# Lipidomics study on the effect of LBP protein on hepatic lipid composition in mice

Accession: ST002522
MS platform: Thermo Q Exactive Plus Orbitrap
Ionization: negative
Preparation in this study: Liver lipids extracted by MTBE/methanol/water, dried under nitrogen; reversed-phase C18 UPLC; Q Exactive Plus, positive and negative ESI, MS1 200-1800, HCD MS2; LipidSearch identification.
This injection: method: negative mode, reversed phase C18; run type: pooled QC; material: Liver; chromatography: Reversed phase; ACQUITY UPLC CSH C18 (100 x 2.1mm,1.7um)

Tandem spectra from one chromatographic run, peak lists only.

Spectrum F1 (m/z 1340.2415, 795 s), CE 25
strong (>30%): 646.615
medium (5-30%): 390.374
weak (<5%): 263.238 301.225 616.605 692.618

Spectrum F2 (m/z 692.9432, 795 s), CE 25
strong (>30%): 646.615
medium (5-30%): 263.238 364.359 390.374 616.605 647.617
weak (<5%): 237.222 301.222 347.334 365.342 406.371 614.588

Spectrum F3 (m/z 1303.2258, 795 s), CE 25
strong (>30%): 1303.225
medium (5-30%): 672.614
weak (<5%): 110.946 301.221 325.797 325.834 331.682 487.721 610.593 611.599 673.619 737.743 1285.225

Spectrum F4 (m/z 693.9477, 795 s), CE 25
strong (>30%): 647.618
medium (5-30%): 390.375 391.378 617.607
weak (<5%): 237.222 238.225 263.237 364.359 365.358 366.346 615.590 646.618 648.621

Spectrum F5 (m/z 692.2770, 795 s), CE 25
strong (>30%): 646.615
medium (5-30%): 263.238 390.374 614.589 616.604
weak (<5%): 237.222 347.334 364.358 365.342 406.369 598.595

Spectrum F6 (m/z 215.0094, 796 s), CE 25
strong (>30%): 215.009
weak (<5%): 214.960 215.048 215.057 215.127

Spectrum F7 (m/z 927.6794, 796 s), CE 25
strong (>30%): 112.985
medium (5-30%): 799.669
weak (<5%): 301.218

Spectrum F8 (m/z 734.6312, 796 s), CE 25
strong (>30%): 87.008 112.985
weak (<5%): 301.211

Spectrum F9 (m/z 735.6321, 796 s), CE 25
strong (>30%): 87.008 88.003 112.985
medium (5-30%): 113.988
weak (<5%): 301.229

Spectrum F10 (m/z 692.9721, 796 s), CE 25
strong (>30%): 646.615
medium (5-30%): 263.238 390.374 616.605 647.618
weak (<5%): 237.221 347.330 364.359 365.344 406.370 598.592 614.588

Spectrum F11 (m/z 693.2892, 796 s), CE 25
strong (>30%): 647.618
medium (5-30%): 390.374 391.378
weak (<5%): 237.222 263.238 615.593 617.606 646.615

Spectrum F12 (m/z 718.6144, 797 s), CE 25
strong (>30%): 96.959 672.616
medium (5-30%): 211.267 301.214 370.091

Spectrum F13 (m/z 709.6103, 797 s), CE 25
strong (>30%): 87.008 88.003 301.230
medium (5-30%): 88.996 94.132 98.074 114.956

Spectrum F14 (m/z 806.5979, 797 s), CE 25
strong (>30%): 115.920 158.975
medium (5-30%): 100.933
weak (<5%): 99.924

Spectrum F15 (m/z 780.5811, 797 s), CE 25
strong (>30%): 115.920 158.975
medium (5-30%): 100.932
weak (<5%): 99.924

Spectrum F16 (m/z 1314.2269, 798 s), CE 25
strong (>30%): 301.221 620.598 621.601 646.612 647.617
medium (5-30%): 156.974 516.804 856.315 951.211

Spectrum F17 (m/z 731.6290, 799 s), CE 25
strong (>30%): 84.008 646.613
medium (5-30%): 82.953 83.024 301.220 382.326 442.246

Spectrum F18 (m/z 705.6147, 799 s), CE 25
strong (>30%): 84.008 620.598
medium (5-30%): 83.024 301.215 364.357
weak (<5%): 82.953 136.898 182.184 210.777 263.237

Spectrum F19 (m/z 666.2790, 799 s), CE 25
strong (>30%): 620.599
medium (5-30%): 364.358
weak (<5%): 237.222 263.238 301.220 321.315 338.343 339.327 380.354 588.572 590.588

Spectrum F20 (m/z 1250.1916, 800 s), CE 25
strong (>30%): 1250.193
medium (5-30%): 646.596
weak (<5%): 110.942 138.909 138.921 258.833 301.228 495.656 584.574 628.588 655.337 1043.193 1120.101 1232.169

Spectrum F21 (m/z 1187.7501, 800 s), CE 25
strong (>30%): 152.995 279.233 433.237 1187.750
medium (5-30%): 78.958 280.236 281.248 301.201 301.238 415.226 695.470 697.482 838.273 918.106

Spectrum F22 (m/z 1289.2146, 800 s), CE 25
strong (>30%): 620.602 621.602
medium (5-30%): 78.033 110.944 301.217 1061.361

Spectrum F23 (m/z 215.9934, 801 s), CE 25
strong (>30%): 215.993
weak (<5%): 144.008

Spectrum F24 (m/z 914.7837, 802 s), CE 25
strong (>30%): 102.956 221.154 236.105 279.233 293.176 854.665
medium (5-30%): 110.943 220.147 233.960 265.150 301.211 367.359 465.397 868.607

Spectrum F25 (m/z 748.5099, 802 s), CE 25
strong (>30%): 126.904
medium (5-30%): 301.218 688.550
weak (<5%): 101.024 110.923

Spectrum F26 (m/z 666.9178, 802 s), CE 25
strong (>30%): 620.599
medium (5-30%): 364.358 621.603
weak (<5%): 237.223 263.239 301.203 301.243 321.315 338.344 339.327 380.353 588.577 590.588

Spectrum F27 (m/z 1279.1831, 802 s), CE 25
strong (>30%): 222.768 284.318 437.028 513.723 524.456 618.408 917.056

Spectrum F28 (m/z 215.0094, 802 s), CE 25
strong (>30%): 215.009
weak (<5%): 214.960 215.128

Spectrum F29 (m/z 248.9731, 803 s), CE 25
strong (>30%): 248.973
medium (5-30%): 112.985

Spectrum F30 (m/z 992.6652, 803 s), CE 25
strong (>30%): 112.985
medium (5-30%): 180.972
weak (<5%): 301.235
